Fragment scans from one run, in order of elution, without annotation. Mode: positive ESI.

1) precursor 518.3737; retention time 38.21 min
high (above 33% of base peak): 473.3163, 417.2543, 361.1917. low (below 8%): 305.1292.

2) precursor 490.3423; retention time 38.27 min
high (above 33% of base peak): 434.2519, 378.1893, 377.1861. mid (8-33%): 322.1276, 321.1255. low (below 8%): 392.0610, 365.7124, 304.7529, 304.3696, 268.8371, 218.9778, 161.0686, 139.1255, 94.0466.

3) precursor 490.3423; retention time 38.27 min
high (above 33% of base peak): 434.2589. mid (8-33%): 473.3887, 472.4091, 433.3268, 378.2358. low (below 8%): 474.1743, 454.8495, 377.3685, 374.3350, 324.3913, 306.3759, 236.1764, 235.2804, 179.1080.

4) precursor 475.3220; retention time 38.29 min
high (above 33% of base peak): 419.2607, 363.1979, 362.1953. mid (8-33%): 418.2577, 361.1916, 307.1352, 306.1325. low (below 8%): 475.3236, 305.1307, 148.9901, 123.1169, 123.0804, 109.1009.

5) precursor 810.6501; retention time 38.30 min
high (above 33% of base peak): 312.3253, 184.0728. mid (8-33%): 751.6996, 625.5182, 443.2653, 417.2545, 361.1927, 339.2874, 338.3402. low (below 8%): 745.6972, 508.4614, 232.0333, 213.8901, 205.2540.

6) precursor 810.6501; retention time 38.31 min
high (above 33% of base peak): 473.2676. mid (8-33%): 625.5598, 499.3484, 417.2807. low (below 8%): 793.6575, 792.6870, 473.9383, 361.1669, 338.3408, 312.2836.

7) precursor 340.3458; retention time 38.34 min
high (above 33% of base peak): 323.3371, 305.2920. mid (8-33%): 322.3990. low (below 8%): 304.3246, 303.3512, 284.2691, 270.2706, 269.2660, 256.2647, 255.2666, 242.2458, 213.2068, 185.1730, 97.0809.

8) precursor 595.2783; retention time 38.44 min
high (above 33% of base peak): 578.1995. mid (8-33%): 539.3613, 322.0312, 239.2169. low (below 8%): 576.6610, 537.4627, 521.3634, 295.1680, 221.2190.

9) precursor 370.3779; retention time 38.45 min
high (above 33% of base peak): 352.3563, 314.1865. mid (8-33%): 325.3284, 324.3250. low (below 8%): 355.2249, 342.2992, 340.3550, 328.3566, 310.3462, 310.3083, 299.1622, 296.2960, 284.3300, 142.1221.

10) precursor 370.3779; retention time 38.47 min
high (above 33% of base peak): 352.4088, 314.2114. mid (8-33%): 353.4236, 342.3585. low (below 8%): 355.2698, 326.3831, 315.2088, 313.1988, 311.3482, 284.3077, 212.1021, 113.1422.

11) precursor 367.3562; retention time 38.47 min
high (above 33% of base peak): 367.3524. mid (8-33%): 349.3454, 349.2139, 331.3353, 151.1473, 149.1320, 137.1320, 125.1317, 123.1163, 121.1006, 111.1164, 109.1007, 97.1006, 95.0850.

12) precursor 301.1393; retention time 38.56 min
high (above 33% of base peak): 301.1401. low (below 8%): 282.3152, 248.3035, 245.0756, 240.2312, 196.8533, 183.0699, 174.2117, 140.1432, 133.0415, 94.0240.

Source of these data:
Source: Homo sapiens
Mass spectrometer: LTQ Orbitrap Velos
Study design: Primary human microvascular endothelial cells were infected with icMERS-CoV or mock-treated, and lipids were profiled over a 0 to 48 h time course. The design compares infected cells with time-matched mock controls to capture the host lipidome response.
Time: 36 h
Extract: MPLEx chloroform phase (lipids)
Method: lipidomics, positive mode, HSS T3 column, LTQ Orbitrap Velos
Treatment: mock infection
Material: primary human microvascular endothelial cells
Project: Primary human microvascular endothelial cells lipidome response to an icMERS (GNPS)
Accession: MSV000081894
